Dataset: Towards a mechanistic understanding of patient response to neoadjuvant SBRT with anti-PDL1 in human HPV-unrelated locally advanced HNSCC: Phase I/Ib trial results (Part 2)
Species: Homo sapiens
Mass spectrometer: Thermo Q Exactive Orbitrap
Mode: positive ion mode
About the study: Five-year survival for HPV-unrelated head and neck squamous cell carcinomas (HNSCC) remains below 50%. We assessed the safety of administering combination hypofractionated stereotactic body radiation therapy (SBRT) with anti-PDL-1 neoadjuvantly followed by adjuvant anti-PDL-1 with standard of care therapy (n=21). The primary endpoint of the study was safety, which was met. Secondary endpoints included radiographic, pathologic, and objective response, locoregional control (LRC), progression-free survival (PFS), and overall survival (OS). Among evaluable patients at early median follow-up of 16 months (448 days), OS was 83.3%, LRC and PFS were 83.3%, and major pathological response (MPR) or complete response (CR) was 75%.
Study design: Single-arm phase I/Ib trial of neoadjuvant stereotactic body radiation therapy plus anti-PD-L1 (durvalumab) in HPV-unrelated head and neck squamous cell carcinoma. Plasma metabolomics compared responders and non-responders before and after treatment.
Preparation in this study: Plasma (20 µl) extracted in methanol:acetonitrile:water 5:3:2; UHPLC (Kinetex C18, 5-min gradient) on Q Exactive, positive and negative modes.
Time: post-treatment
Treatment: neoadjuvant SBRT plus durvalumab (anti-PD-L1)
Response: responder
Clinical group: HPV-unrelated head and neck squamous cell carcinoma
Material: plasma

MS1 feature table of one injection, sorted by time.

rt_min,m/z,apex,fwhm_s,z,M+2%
4.13,113.518,7.4e4,7,-,-
4.13,278.897,5.6e4,2,-,-
4.13,127.073,3.5e4,4,-,-
4.13,112.987,5.2e4,4,-,-
4.13,237.954,3.9e4,2,-,-
4.14,214.003,1.1e5,17,-,-
4.14,141.989,9.8e4,6,-,-
4.14,277.965,7.0e4,11,-,-
4.14,240.039,3.0e4,2,-,-
4.14,94.547,6.1e4,2,-,-
4.15,68.993,2.7e5,4,-,-
4.15,243.038,3.7e4,3,-,-
4.16,112.520,4.1e5,7,-,-
4.16,156.966,2.2e5,19,-,-
4.16,84.057,2.2e5,2,-,-
4.16,204.024,1.9e5,13,-,-
4.16,72.937,1.1e5,8,-,-
4.16,124.041,5.1e4,4,-,-
4.16,184.026,4.8e4,2,-,-
4.16,222.081,4.3e4,6,-,-
4.16,183.029,3.9e4,9,-,-
4.16,536.165,3.5e4,20,-,-
4.16,81.053,4.4e4,5,-,-
4.16,229.011,4.3e4,2,-,-
4.16,98.060,3.5e4,3,-,-
4.17,188.998,1.6e5,18,-,-
4.17,180.034,6.5e4,13,-,-
4.17,131.035,3.3e4,4,-,-
4.18,84.057,1.9e5,7,-,-
4.18,173.078,4.6e4,5,-,-
4.18,142.123,3.7e4,22,-,-
4.18,135.084,3.6e4,4,-,-
4.19,275.888,3.2e4,2,-,-
4.19,247.467,2.8e4,3,-,-
4.19,159.006,3.9e4,15,-,-
4.19,184.026,3.6e4,6,-,-
4.20,88.503,3.8e4,6,-,-
4.21,251.928,3.2e4,3,-,-
4.21,187.984,3.3e4,4,-,-
4.22,224.039,2.8e4,3,-,-
4.22,196.091,2.7e4,2,-,-
4.22,83.536,2.6e4,6,-,-
4.22,252.936,3.4e4,2,-,-
4.22,70.013,3.3e4,3,-,-
4.22,329.006,3.1e4,2,-,-
4.22,333.914,3.1e4,4,-,-
4.22,278.897,2.6e4,11,-,-
4.23,193.504,3.4e4,4,-,-
4.23,101.011,3.9e4,2,-,-
4.24,96.515,4.7e4,12,-,-
4.25,322.949,5.0e4,17,-,-
4.25,73.532,4.9e4,7,-,-
4.26,323.883,3.8e4,3,-,-
4.26,221.994,3.6e4,13,-,-
4.26,293.855,3.6e4,4,-,-
4.26,212.012,3.2e4,4,-,-
4.26,297.897,3.0e4,6,-,-
4.26,337.014,2.9e4,7,-,-
4.26,116.107,3.2e4,6,-,-
4.27,112.519,1.9e5,1,-,-
4.28,199.001,3.4e4,6,-,-
4.28,191.962,2.9e4,2,-,-
4.30,135.080,3.0e4,6,-,-
4.30,151.996,3.0e4,4,-,-
4.30,112.520,1.5e5,2,-,-
4.31,631.803,1.0e5,27,-,-
4.31,203.994,3.7e4,15,-,-
4.31,322.883,3.5e4,8,-,-
4.31,205.086,3.5e4,3,-,-
4.31,191.001,3.4e4,10,-,-
4.32,101.011,3.2e4,3,-,-
4.32,143.070,2.7e4,2,-,-
4.32,132.035,6.2e4,8,-,-
4.32,170.981,2.3e4,3,-,-
4.33,118.028,3.0e4,11,-,-
4.33,124.978,2.5e4,21,-,-
4.34,195.088,3.2e4,45,-,-
4.35,85.028,2.0e4,3,-,-
4.37,212.003,3.7e4,32,-,-
4.37,199.001,3.0e4,28,-,-
4.37,113.007,2.9e4,3,-,-
4.37,129.979,2.7e4,3,-,-
4.37,152.036,2.1e4,6,-,-
4.38,187.984,3.1e4,8,-,-
4.38,183.986,4.4e4,3,-,-
4.38,217.959,3.2e4,28,-,-
4.38,205.107,3.2e4,9,-,-
4.38,142.097,3.0e4,17,-,-
4.38,252.174,3.0e4,28,-,-
4.38,89.008,2.9e4,4,-,-
4.38,159.989,2.9e4,8,-,-
4.38,298.895,2.5e4,3,-,-
4.38,72.044,2.4e4,3,-,-
4.39,227.200,2.3e4,2,-,-
4.40,197.117,3.1e4,8,-,-
4.40,116.082,2.4e4,12,-,-
4.40,91.028,2.3e4,9,-,-
4.41,110.522,3.5e5,3,-,-
4.41,237.954,3.9e4,21,-,-
4.41,129.054,3.3e4,3,-,-
4.41,112.076,2.4e4,6,-,-
4.41,126.103,1.2e5,19,-,-
4.41,153.033,3.5e4,16,-,-
4.41,306.891,3.3e4,19,-,-
4.41,118.527,3.0e4,4,-,-
4.41,166.980,3.0e4,12,-,-
4.41,113.107,2.8e4,18,-,-
4.41,144.102,2.8e4,3,-,-
4.41,138.991,2.7e4,2,-,-
4.41,129.102,2.4e4,4,-,-
4.41,111.080,2.3e4,4,-,-
4.41,270.899,2.3e4,2,-,-
4.41,121.966,2.1e4,5,-,-
4.42,102.509,2.4e4,4,-,-
4.42,101.011,2.9e4,5,-,-
4.42,166.999,2.5e4,4,-,-
4.43,187.960,2.8e4,6,-,-
4.44,155.070,2.1e4,4,-,-
4.45,129.054,3.3e4,4,-,-
4.46,110.522,2.4e5,2,-,-
4.46,298.894,2.3e4,3,-,-
4.47,123.117,2.1e4,2,-,-
4.47,101.011,3.7e4,4,-,-
4.47,159.006,2.0e4,7,-,-
4.47,367.991,1.9e4,8,-,-
4.48,86.079,1.9e4,3,-,-
4.49,70.492,2.5e4,6,-,-
4.49,83.536,2.4e4,18,-,-
4.49,129.102,2.0e4,3,-,-
4.49,211.136,1.9e4,3,-,-
4.50,227.200,2.3e4,2,-,-
4.52,101.011,2.8e4,2,-,-
4.52,165.091,2.1e4,2,-,-
4.53,130.533,2.9e4,3,-,-
4.54,205.107,2.8e4,2,-,-
4.54,191.001,2.5e4,3,-,-
4.54,290.886,2.5e4,2,-,-
4.54,197.117,2.4e4,18,-,-
4.54,221.994,2.1e4,3,-,-
4.54,147.065,2.1e4,3,-,-
4.54,187.008,2.0e4,5,-,-
4.54,111.080,2.0e4,4,-,-
4.54,207.985,2.0e4,2,-,-
4.54,297.861,2.3e4,3,-,-
4.54,199.999,2.1e4,3,-,-
4.55,371.020,1.9e4,3,-,-
4.56,101.011,3.1e4,3,-,-
4.56,199.975,2.0e4,4,-,-
4.57,247.943,1.9e4,7,-,-
4.58,211.131,2.0e4,5,-,-
4.58,241.216,1.8e4,4,-,-
4.58,84.960,1.7e4,3,-,-
4.59,101.011,2.7e4,2,-,-
4.59,107.019,1.8e4,2,-,-
4.59,110.522,1.4e5,5,-,-
4.59,127.112,2.0e4,6,-,-
4.59,193.999,2.0e4,2,-,-
4.59,106.050,1.9e4,5,-,-
4.59,139.039,1.7e4,3,-,-
4.60,97.040,2.5e4,19,-,-
4.60,94.545,2.2e4,3,-,-
4.60,198.978,2.1e4,2,-,-
4.60,225.987,1.8e4,2,-,-
4.61,137.133,1.8e4,6,-,-
4.61,164.002,1.8e4,4,-,-
4.61,170.985,3.1e4,4,-,-
4.61,203.994,2.8e4,13,-,-
4.61,195.138,2.3e4,26,-,-
4.61,185.154,2.3e4,13,-,-
4.61,208.039,2.3e4,5,-,-
4.61,173.081,1.9e4,2,-,-
4.61,129.091,1.8e4,9,-,-
4.62,159.945,2.1e4,6,-,-
4.62,110.009,1.9e4,5,-,-
4.62,109.022,9.8e4,3,-,-
4.62,129.055,3.9e4,11,-,-
4.62,129.979,2.6e4,21,-,-
4.62,125.060,2.2e4,9,-,-
4.62,101.011,2.1e4,2,-,-
4.63,207.985,2.1e4,4,-,-
4.63,290.886,2.0e4,7,-,-
4.63,147.065,1.9e4,8,-,-
4.64,199.998,2.5e4,13,-,-
4.65,172.018,2.2e4,3,-,-
4.65,165.091,2.0e4,3,-,-
4.65,117.935,1.9e4,2,-,-
4.66,167.070,1.7e4,3,-,-
4.66,155.987,2.0e4,3,-,-
4.66,159.945,2.0e4,6,-,-
4.67,297.861,2.5e4,4,-,-
4.67,102.536,2.4e4,11,-,-
4.67,187.985,2.1e4,6,-,-
4.67,173.117,1.8e4,5,-,-
4.68,99.014,1.2e5,3,-,-
4.68,107.950,2.0e4,5,-,-
4.68,153.936,2.0e4,7,-,-
4.68,147.029,3.3e4,27,-,-
4.68,370.354,2.2e4,3,-,-
4.68,118.028,2.1e4,8,-,-
4.68,199.976,2.0e4,4,-,-
